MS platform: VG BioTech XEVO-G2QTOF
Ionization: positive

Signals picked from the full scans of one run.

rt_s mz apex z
453 148.059 1.2e2 -
454 213.181 1.2e2 -
454 188.952 1.2e2 -
454 110.020 2.7e2 -
454 141.984 1.5e2 -
454 147.933 1.2e2 -
454 498.280 1.6e2 -
455 140.997 1.6e2 -
455 435.252 1.2e2 -
455 580.336 1.9e2 -
455 142.122 3.4e2 -
455 102.035 1.9e2 -
455 169.978 1.6e2 -
456 153.127 1.6e2 -
456 269.212 1.8e2 -
457 128.951 1.4e2 -
457 160.097 1.3e2 -
457 130.964 1.5e2 -
457 91.499 1.4e2 -
457 241.082 1.2e2 -
457 251.202 1.1e2 -
457 90.506 3.4e2 -
457 195.990 1.3e2 -
457 277.182 1.3e2 -
457 188.958 1.5e2 -
457 147.929 1.3e2 -
458 165.985 1.4e2 -
458 674.381 1.7e2 -
458 281.248 1.6e2 -
458 94.044 1.6e2 -
459 293.213 1.8e2 -
459 130.048 1.7e2 -
459 182.962 1.4e2 -
460 185.152 1.8e2 -
460 169.979 1.6e2 -
460 148.060 1.4e2 -
460 269.218 2.2e2 -
460 91.503 1.5e2 -
460 128.947 1.3e2 -
460 251.198 1.3e2 -
460 102.033 1.4e2 -
460 156.995 1.3e2 -
461 140.995 1.4e2 -
461 213.185 1.3e2 -
461 453.262 1.5e2 -
461 253.212 1.3e2 -
461 186.979 2.2e2 -
461 251.203 2.0e2 -
461 112.519 1.8e2 -
462 190.957 1.6e2 -
462 139.987 3.1e2 -
462 153.128 1.9e2 -
462 184.982 3.7e2 -
462 181.157 1.8e2 -
462 147.932 1.6e2 -
462 131.534 1.5e2 -
463 223.991 1.5e2 -
463 511.199 1.3e2 -
463 295.222 2.1e2 -
463 186.955 1.5e2 -
463 281.246 1.2e2 -
463 197.156 1.2e2 -
464 169.978 1.8e2 -
464 188.959 1.6e2 -
464 113.016 1.5e2 -
464 102.033 1.2e2 -
464 171.147 1.3e2 -
465 269.208 1.7e2 -
465 185.155 1.4e2 -
465 451.238 1.8e2 -
465 149.930 1.7e2 -
465 130.045 1.2e2 -
465 91.504 1.7e2 -
466 112.520 2.0e2 -
466 469.268 1.7e2 -
466 163.038 2.3e2 -
466 131.532 2.0e2 -
466 148.059 1.5e2 -
467 223.987 1.8e2 -
467 452.256 2.1e2 -
467 131.534 1.5e2 -
467 113.015 2.0e2 -
467 213.186 1.6e2 -
468 91.501 1.4e2 -
468 130.052 1.3e2 -
468 128.950 2.6e2 -
468 140.992 1.7e2 -
468 185.989 1.6e2 -
468 182.961 1.5e2 -
468 158.002 1.3e2 -
468 199.986 1.3e2 -
470 153.127 1.7e2 -
470 190.958 1.5e2 -
470 279.230 1.1e2 -
470 184.984 4.0e2 -
471 91.505 1.7e2 -
471 199.170 1.7e2 -
471 126.969 1.3e2 -
471 223.987 1.4e2 -
471 156.995 1.1e2 -
